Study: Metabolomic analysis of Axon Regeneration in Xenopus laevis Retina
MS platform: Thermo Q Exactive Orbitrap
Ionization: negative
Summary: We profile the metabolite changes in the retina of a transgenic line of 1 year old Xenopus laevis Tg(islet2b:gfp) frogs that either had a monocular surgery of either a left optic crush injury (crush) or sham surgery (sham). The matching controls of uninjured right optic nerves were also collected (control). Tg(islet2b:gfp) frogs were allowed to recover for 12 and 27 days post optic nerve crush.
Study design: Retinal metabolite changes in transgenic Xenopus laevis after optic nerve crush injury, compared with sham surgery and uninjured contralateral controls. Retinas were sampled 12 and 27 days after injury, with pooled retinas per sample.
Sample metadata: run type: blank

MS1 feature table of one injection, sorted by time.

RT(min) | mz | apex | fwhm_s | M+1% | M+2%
0.11 | 132.8666 | 3.8e6 | 10 | - | -
0.24 | 112.9843 | 2.1e6 | 14 | - | -
0.31 | 132.8667 | 4.4e6 | 14 | - | -
0.31 | 134.8642 | 4.3e6 | 11 | - | -
0.35 | 155.8731 | 1.8e6 | 12 | - | -
0.35 | 136.8617 | 1.6e6 | 11 | - | -
0.35 | 157.8709 | 1.3e6 | 13 | - | -
0.35 | 190.9278 | 1.3e5 | 13 | - | -
0.35 | 232.7637 | 4.7e4 | 11 | - | -
0.35 | 230.7659 | 4.2e4 | 11 | - | -
0.35 | 255.7704 | 3.8e4 | 13 | - | -
0.35 | 134.8669 | 3.7e4 | 9 | - | -
0.35 | 132.8693 | 3.5e4 | 13 | - | -
0.35 | 253.7725 | 3.3e4 | 13 | - | -
0.35 | 134.8667 | 3.3e4 | 24 | - | -
0.35 | 129.9747 | 3.1e4 | 13 | - | -
0.35 | 146.9376 | 2.8e4 | 13 | - | -
0.35 | 234.7612 | 2.8e4 | 11 | - | -
0.52 | 134.8642 | 4.8e6 | 17 | - | -
0.52 | 112.9843 | 1.6e6 | 13 | - | -
0.52 | 158.8698 | 3.9e4 | 24 | - | -
0.52 | 132.8641 | 2.6e4 | 17 | - | -
0.52 | 229.7906 | 2.6e4 | 52 | - | -
0.60 | 68.9944 | 3.9e4 | 10 | - | -
0.63 | 165.9021 | 5.7e4 | 15 | - | -
0.63 | 82.9706 | 5.1e4 | 8 | - | -
0.63 | 172.0833 | 3.6e4 | 22 | - | -
0.66 | 172.0871 | 6.2e6 | 37 | - | -
0.66 | 91.0024 | 2.8e6 | 13 | - | -
0.66 | 155.8731 | 1.9e6 | 24 | - | -
0.66 | 157.8709 | 1.3e6 | 13 | - | -
0.66 | 148.9055 | 2.9e4 | 28 | - | -
0.73 | 172.0908 | 3.1e4 | 33 | - | -
0.73 | 167.9002 | 2.5e4 | 28 | - | -
0.77 | 134.8642 | 4.3e6 | 15 | - | -
0.77 | 91.0023 | 2.3e6 | 9 | - | -
0.77 | 112.9843 | 2.2e6 | 21 | - | -
0.77 | 80.9735 | 1.4e5 | 32 | - | -
0.77 | 173.0843 | 6.3e4 | 26 | - | -
0.77 | 68.9944 | 3.5e4 | 23 | - | -
0.77 | 167.8358 | 3.3e4 | 54 | - | -
0.81 | 223.7978 | 1.8e6 | 46 | - | -
0.81 | 221.8001 | 1.2e6 | 82 | - | -
0.81 | 225.7955 | 9.5e5 | 43 | - | -
0.81 | 227.7933 | 1.8e5 | 66 | - | -
0.84 | 91.0024 | 3.3e6 | 16 | - | -
0.84 | 312.7312 | 1.7e5 | 17 | - | -
0.84 | 314.7289 | 1.1e5 | 22 | - | -
0.84 | 310.7332 | 9.5e4 | 17 | - | -
0.84 | 316.7264 | 4.5e4 | 20 | - | -
0.91 | 339.2328 | 2.7e5 | 34 | 25 | -
0.91 | 512.3281 | 4.1e4 | 36 | 34 | -
0.91 | 172.0835 | 3.8e4 | 38 | - | -
0.96 | 160.9752 | 2.3e4 | 18 | - | -
1.03 | 162.8382 | 3.5e5 | 12 | - | -
1.07 | 91.0023 | 2.9e6 | 28 | - | -
1.07 | 136.8617 | 1.5e6 | 19 | - | -
1.07 | 155.8732 | 1.3e6 | 19 | - | -
1.11 | 91.0014 | 3.1e4 | 12 | - | -
1.19 | 162.8382 | 4.8e5 | 10 | - | -
1.23 | 134.8642 | 6.0e6 | 12 | - | -
1.23 | 136.8616 | 2.0e6 | 12 | - | -
1.23 | 155.8731 | 2.0e6 | 12 | - | -
1.23 | 180.9723 | 7.4e4 | 12 | - | -
1.23 | 205.8392 | 7.1e4 | 42 | - | -
1.23 | 129.9747 | 6.8e4 | 10 | - | -
1.23 | 82.9706 | 6.5e4 | 37 | - | -
1.23 | 178.8147 | 5.8e4 | 54 | - | -
1.23 | 170.8700 | 5.7e4 | 28 | - | -
1.23 | 128.9585 | 4.6e4 | 26 | - | -
1.23 | 146.9650 | 4.4e4 | 26 | - | -
1.23 | 248.9603 | 4.3e4 | 10 | - | -
1.23 | 172.0902 | 4.3e4 | 12 | - | -
1.23 | 132.8644 | 3.8e4 | 19 | - | -
1.23 | 172.8670 | 3.4e4 | 44 | - | -
1.23 | 224.8033 | 2.8e4 | 25 | - | -
1.23 | 422.2301 | 2.2e4 | 107 | - | -
1.28 | 68.9944 | 3.3e4 | 14 | - | -
1.31 | 91.0023 | 3.9e6 | 8 | - | -
1.34 | 91.0024 | 2.2e6 | 11 | - | -
1.38 | 594.3219 | 3.4e4 | 66 | 36 | -
1.46 | 134.8643 | 5.1e6 | 9 | - | -
1.46 | 132.8668 | 4.7e6 | 9 | - | -
1.46 | 91.0024 | 3.9e6 | 9 | - | -
1.46 | 112.9843 | 2.5e6 | 42 | - | -
1.46 | 172.0832 | 4.6e4 | 32 | - | -
1.49 | 136.8617 | 1.9e6 | 16 | - | -
1.49 | 223.7978 | 8.9e5 | 34 | 3 | -
1.49 | 162.8382 | 3.8e5 | 30 | - | -
1.49 | 139.0009 | 1.1e5 | 89 | - | -
1.49 | 173.0843 | 9.0e4 | 32 | - | -
1.49 | 156.0558 | 3.8e4 | 16 | - | -
1.49 | 138.0045 | 2.9e4 | 89 | - | -
1.49 | 134.8610 | 2.4e4 | 14 | - | -
1.54 | 68.9944 | 4.1e4 | 16 | - | -
1.57 | 91.0023 | 5.9e6 | 12 | - | -
1.57 | 112.9843 | 2.6e6 | 19 | - | -
1.65 | 134.8642 | 4.1e6 | 17 | - | -
1.65 | 132.8667 | 3.9e6 | 19 | - | -
1.65 | 112.9843 | 2.7e6 | 7 | - | -
